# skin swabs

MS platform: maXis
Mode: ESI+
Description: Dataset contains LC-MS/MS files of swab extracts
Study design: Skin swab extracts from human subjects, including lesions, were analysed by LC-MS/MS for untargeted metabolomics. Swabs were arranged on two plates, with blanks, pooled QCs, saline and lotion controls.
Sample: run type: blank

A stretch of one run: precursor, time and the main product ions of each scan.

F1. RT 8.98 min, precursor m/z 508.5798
main peaks, >10%:
138.9072,183.2160,228.1232,256.3049,324.9770,339.0097,508.5819
other peaks, <10%:
174.0468,202.1700,253.2667,303.9261,463.0253,470.9262,505.4208

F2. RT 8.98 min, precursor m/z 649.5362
main peaks, >10%:
173.1055,197.1566,219.0912,649.5384
other peaks, <10%:
117.0903,178.0844,277.2212,361.2859,407.2878,484.3944,485.2108,510.1485,530.4183,539.5521

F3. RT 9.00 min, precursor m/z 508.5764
main peaks, >10%:
127.0871,228.1182,341.1607,508.5836
other peaks, <10%:
296.3247,306.8135,332.9612,339.0587,368.1498,371.9216,397.0912,469.3528,506.3593,506.6081

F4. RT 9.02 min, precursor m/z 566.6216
main peaks, >10%:
228.1167,296.3363,309.3123,310.3099,311.3082,564.6075,564.6406,566.6246
other peaks, <10%:
133.0851,193.1903,282.2815,283.2803,299.2994,507.3761

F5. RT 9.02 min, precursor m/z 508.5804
main peaks, >10%:
228.1195,508.5785
other peaks, <10%:
182.0511,183.2133,219.9020,221.2140,251.0094,282.2755,299.3185,299.3462,301.9886,407.9907,423.1142,506.3329

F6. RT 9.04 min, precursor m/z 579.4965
main peaks, >10%:
579.4964
other peaks, <10%:
102.0716,224.9894,228.0821,234.0181,255.2332,296.2755,297.2652,325.2940,342.3159,362.9507,382.4052,425.3376,563.5507

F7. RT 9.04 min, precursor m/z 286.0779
main peaks, >10%:
113.0613,139.1311,228.1218,228.1514,243.8797,245.8814,253.9031,256.9085,268.0535,279.9016,284.3038,284.3374
other peaks, <10%:
240.1120,270.2484

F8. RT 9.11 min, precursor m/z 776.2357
main peaks, >10%:
223.0632,265.0259,281.0529,299.0612,341.0161,355.0725,356.0769,359.0313,371.1008,372.1021,373.0984,429.0923,445.1230,743.1885

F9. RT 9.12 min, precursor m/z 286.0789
main peaks, >10%:
182.0530,194.8698,202.8645,215.8884,217.8974,228.0928,228.1225,232.8639,244.1637,244.9202,245.8709,261.9105,284.1870
other peaks, <10%:
246.8867

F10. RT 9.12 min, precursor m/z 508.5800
main peaks, >10%:
113.1163,127.1678,153.1276,228.1219,288.8008,341.0735,508.5842
other peaks, <10%:
212.0818,234.0052,256.2953,275.2255,327.9099,471.4018,487.8142

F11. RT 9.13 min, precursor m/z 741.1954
main peaks, >10%:
149.0490,199.1260,218.0869,239.0947,299.0631,359.0235,369.1388,374.0962,415.0357,429.1099,503.1007,503.1261,685.6983,725.8515

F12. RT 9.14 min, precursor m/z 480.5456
main peaks, >10%:
98.9808,228.1144,269.8791,277.1411,286.1029,288.1526,292.8136,339.0971,424.9259,436.0541,441.9624,478.3921,478.4903,480.5523

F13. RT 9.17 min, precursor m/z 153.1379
main peaks, >10%:
153.1390
other peaks, <10%:
125.0821

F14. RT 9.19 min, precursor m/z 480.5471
main peaks, >10%:
98.9815,228.1190,256.2954,256.8202,260.8179,292.9102,311.8770,316.0122,323.2243,328.9218,335.2155,355.9870,478.4186,480.5511

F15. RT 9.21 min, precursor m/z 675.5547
main peaks, >10%:
111.1151,228.1154,230.1277,505.0724,550.7526,675.5497
other peaks, <10%:
99.0827,197.0283,331.1997,392.3934,421.9450,559.1271,658.9151,664.1548

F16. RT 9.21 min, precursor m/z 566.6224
main peaks, >10%:
228.1215,282.2795,299.3221,310.2690,310.3100,311.3071,340.9930,414.9857,448.3451,482.6864,528.8354,564.5499,564.6119,566.6201

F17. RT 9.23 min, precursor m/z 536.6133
main peaks, >10%:
282.2755,319.8055,363.7930,408.7916,471.8000,489.8051,536.6127
other peaks, <10%:
228.7923,364.7979,381.8036,426.7985,453.8457,512.8260,534.6235

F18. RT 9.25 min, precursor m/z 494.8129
main peaks, >10%:
98.9849,121.0165,228.1235,272.8065,273.8029,274.8062,314.8128,320.0168,336.8009,360.8403,453.7873,455.7703,489.7886,492.5490

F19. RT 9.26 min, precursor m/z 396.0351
main peaks, >10%:
173.0311,228.1215,394.3557
other peaks, <10%:
199.0228,226.0973,229.1194,270.1128,278.8104,358.3230,361.1509,369.2077,374.1911,394.2976,394.4068

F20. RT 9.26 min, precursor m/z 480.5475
main peaks, >10%:
98.9833,147.0412,188.0284,228.1191,242.2842,274.2247,298.3454,310.0352,337.1107,418.7520,425.2557,478.1490,478.3374,478.4049

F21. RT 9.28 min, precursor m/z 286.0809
main peaks, >10%:
80.9465,162.0774,197.1913,202.8687,215.8870,228.0999,228.1259,229.1508,234.8954,240.8765,244.8799,245.8835,277.9172,284.3369

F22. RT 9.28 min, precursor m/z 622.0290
main peaks, >10%:
123.0569,198.8654,352.1671,401.1249,539.9993,619.5203,622.0276
other peaks, <10%:
230.1217,247.9343,310.0294,393.9690,447.3788,455.9219,583.0440

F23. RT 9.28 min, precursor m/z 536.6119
main peaks, >10%:
274.8092,282.2799,283.2782,453.7810,489.8111,536.6147
other peaks, <10%:
125.0744,229.8061,281.2966,288.0749,318.7914,336.8081,408.7828,512.8337

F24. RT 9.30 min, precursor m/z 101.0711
main peaks, >10%:
101.0704
other peaks, <10%:
101.1915

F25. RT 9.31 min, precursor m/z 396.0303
main peaks, >10%:
128.0009,210.8229,225.9546,226.1092,228.1223,270.7747,285.8344,302.1245,307.1906,339.2812,340.8442,357.1422

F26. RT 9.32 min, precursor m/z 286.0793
main peaks, >10%:
221.8674,228.1215,236.8979,245.8907,261.8987,262.9041,263.8943,284.2961
other peaks, <10%:
172.0789,210.8826,232.8661,233.9026,235.9159,243.8875

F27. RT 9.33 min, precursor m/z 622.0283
main peaks, >10%:
117.9708,177.1696,208.9120,268.9372,268.9774,274.9346,289.9519,296.3350,309.0117,322.0128,373.9518,415.9846,455.0183,575.9954

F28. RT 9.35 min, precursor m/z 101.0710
main peaks, >10%:
88.5060,101.0706

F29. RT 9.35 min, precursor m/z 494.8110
main peaks, >10%:
262.8597,270.3175,326.0775,342.9983,363.7877,408.7900,421.2258,453.7830,465.7836,471.7960,472.7880,492.3168,492.5357,493.2427

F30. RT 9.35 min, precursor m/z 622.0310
main peaks, >10%:
186.9676,228.1174,248.9097,282.2689,284.0973,311.9458,327.3440,393.9758,416.9946,555.8555,586.3557,622.0327
other peaks, <10%:
250.7705,269.9411

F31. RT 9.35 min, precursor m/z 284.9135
main peaks, >10%:
116.9732,179.0886,215.8889,220.8648,226.1000,228.0905,228.1200,228.1462,233.9076,245.8711,261.8936,263.8897,284.9110
other peaks, <10%:
283.2820

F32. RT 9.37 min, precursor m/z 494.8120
main peaks, >10%:
172.8611,183.2127,184.8935,268.3142,298.3480,303.8266,318.7909,319.8020,381.8233,389.8664,447.7784,467.8279,489.8089,492.7120

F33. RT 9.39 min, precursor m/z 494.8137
main peaks, >10%:
225.1239,268.7705,289.8134,298.3467,318.7944,355.2731,363.7839,397.7949,408.7895,426.8104,442.8151,489.8105,490.8103,492.5510

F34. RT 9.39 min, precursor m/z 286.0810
main peaks, >10%:
80.9480,82.9442,107.9655,113.1392,162.1013,172.0422,204.8526,214.0860,217.8859,228.1182,240.8702,245.8803,261.8918,267.2653

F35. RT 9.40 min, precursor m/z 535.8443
main peaks, >10%:
172.8678,199.8662,271.7993,282.2804,298.3512,318.7915,319.7943,363.7857,381.7962,408.7910,426.7827,471.8012,489.8008,512.8170

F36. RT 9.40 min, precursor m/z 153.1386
main peaks, >10%:
111.0688,153.1370

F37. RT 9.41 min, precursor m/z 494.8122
main peaks, >10%:
242.8449,289.7909,316.7958,318.7886,322.0088,334.8102,408.7920,426.8048,433.7523,463.7780,471.7962,475.4045,489.8159,492.5482

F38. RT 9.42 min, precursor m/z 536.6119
main peaks, >10%:
282.2791,363.7944,408.7903,453.7874,471.8029,489.8124,536.6133
other peaks, <10%:
172.8620,174.8771,299.3043,364.7971,381.8077,465.7743,512.8268

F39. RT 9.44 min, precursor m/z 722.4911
main peaks, >10%:
228.1221,327.0780,383.1358,439.2048,440.2141,495.2684,496.2679,551.3280,607.3920,663.4442,664.4601,685.4374,719.6371,720.6237

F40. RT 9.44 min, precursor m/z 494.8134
main peaks, >10%:
82.9877,95.0808,146.9116,159.9804,229.8064,246.8107,273.8149,275.8033,345.9622,363.8107,406.7920,465.7886,489.8040,492.5436

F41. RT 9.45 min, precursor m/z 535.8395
main peaks, >10%:
98.9875,228.1228,272.8094,274.8044,282.2822,289.7958,318.7916,363.7888,397.7978,408.7894,453.7846,471.7972,489.8097,490.8118

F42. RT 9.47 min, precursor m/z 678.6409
main peaks, >10%:
97.0626,117.9583,200.8600,247.9807,276.2725,277.2745,288.7976,311.3339,507.3705,508.9777,551.3207,660.6163,663.4597,678.6370

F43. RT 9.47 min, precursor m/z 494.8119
main peaks, >10%:
228.1266,230.1255,246.8084,273.7930,288.8115,318.7938,363.7848,392.3089,416.8206,450.9871,471.7967,489.8104,490.8135,492.5536

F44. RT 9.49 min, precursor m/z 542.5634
main peaks, >10%:
298.3457,542.5666
other peaks, <10%:
124.0850,228.1177,290.2740,291.2874,317.9085,325.1822,334.1625,373.0935,375.0074,412.9128,523.4119,539.5787

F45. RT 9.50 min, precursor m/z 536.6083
main peaks, >10%:
228.1217,274.8033,363.7967,381.7986,397.7990,408.7867,426.8039,453.7817,471.7998,489.8089,512.8252,534.5950,536.6140
other peaks, <10%:
494.7973

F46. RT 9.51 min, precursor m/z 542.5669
main peaks, >10%:
542.5626
other peaks, <10%:
223.0540,227.9086,228.1214,290.2781,291.2805,298.3485,300.3450,480.0188,497.0294,501.9577,503.0089,503.8814,539.6393

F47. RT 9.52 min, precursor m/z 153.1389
main peaks, >10%:
110.0763,111.9260,124.0876,125.0915,135.9243,153.1356

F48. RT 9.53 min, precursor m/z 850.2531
main peaks, >10%:
223.0611,266.9970,281.0496,341.0208,355.0710,356.0728,357.0648,359.0269,371.1030,372.1010,445.1180,446.1211,815.2155,850.2510

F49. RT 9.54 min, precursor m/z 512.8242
main peaks, >10%:
178.1318,191.0280,195.0685,228.1192,273.7957,283.2622,284.2771,317.1240,381.7983,385.2956,468.7985,469.3809,470.3947,489.3970

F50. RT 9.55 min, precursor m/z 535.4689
main peaks, >10%:
282.2811,318.7928,363.7951,535.4694
other peaks, <10%:
228.1270,274.7990,282.3080,298.3460,408.7801,451.6725,451.8014,487.8117,488.8074,512.8245

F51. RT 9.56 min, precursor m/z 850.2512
main peaks, >10%:
223.0662,268.0086,281.0502,285.0189,300.0632,341.0162,355.0723,371.1032,373.0981,429.0871,445.1246,675.9841,808.0087,850.2596

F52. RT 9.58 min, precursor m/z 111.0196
main peaks, >10%:
88.0055,97.0078,111.0205

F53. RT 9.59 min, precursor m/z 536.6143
main peaks, >10%:
274.7988,281.2908,282.2789,318.7968,319.7902,363.7929,379.7967,453.7978,471.7939,489.8149,512.8311,536.6104
other peaks, <10%:
228.1190,242.8000

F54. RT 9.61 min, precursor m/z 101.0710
main peaks, >10%:
100.0746,101.0702

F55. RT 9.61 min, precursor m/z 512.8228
main peaks, >10%:
155.1180,209.2268,212.0759,228.1221,231.1248,280.8645,283.2570,298.3441,317.9798,319.7973,340.0908,471.7872,493.0086,509.5761

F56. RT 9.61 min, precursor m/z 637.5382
main peaks, >10%:
637.5375
other peaks, <10%:
115.9625,228.1236,248.9672,303.1487,312.2936,358.7967,391.8470,395.3028,512.8659,553.3145,634.7242,634.9813,635.7271

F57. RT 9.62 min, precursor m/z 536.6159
main peaks, >10%:
489.8037,536.6134
other peaks, <10%:
256.1042,274.8072,281.2962,282.2801,283.2771,284.3295,309.2889,363.7893,408.7815,471.7939,494.8220,512.8248

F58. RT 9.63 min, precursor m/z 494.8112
main peaks, >10%:
117.9600,215.8005,242.2845,245.7933,260.8047,273.7857,274.8018,318.7906,322.9675,359.0518,471.7924,471.8260,489.8084,492.5541

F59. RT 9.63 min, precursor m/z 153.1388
main peaks, >10%:
110.0615,153.1364

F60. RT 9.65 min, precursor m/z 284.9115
main peaks, >10%:
215.8888,220.8576,228.1244,228.1572,230.8660,233.8968,235.8730,243.1186,243.8852,244.1224,245.8755,261.9040,283.2159,284.9134
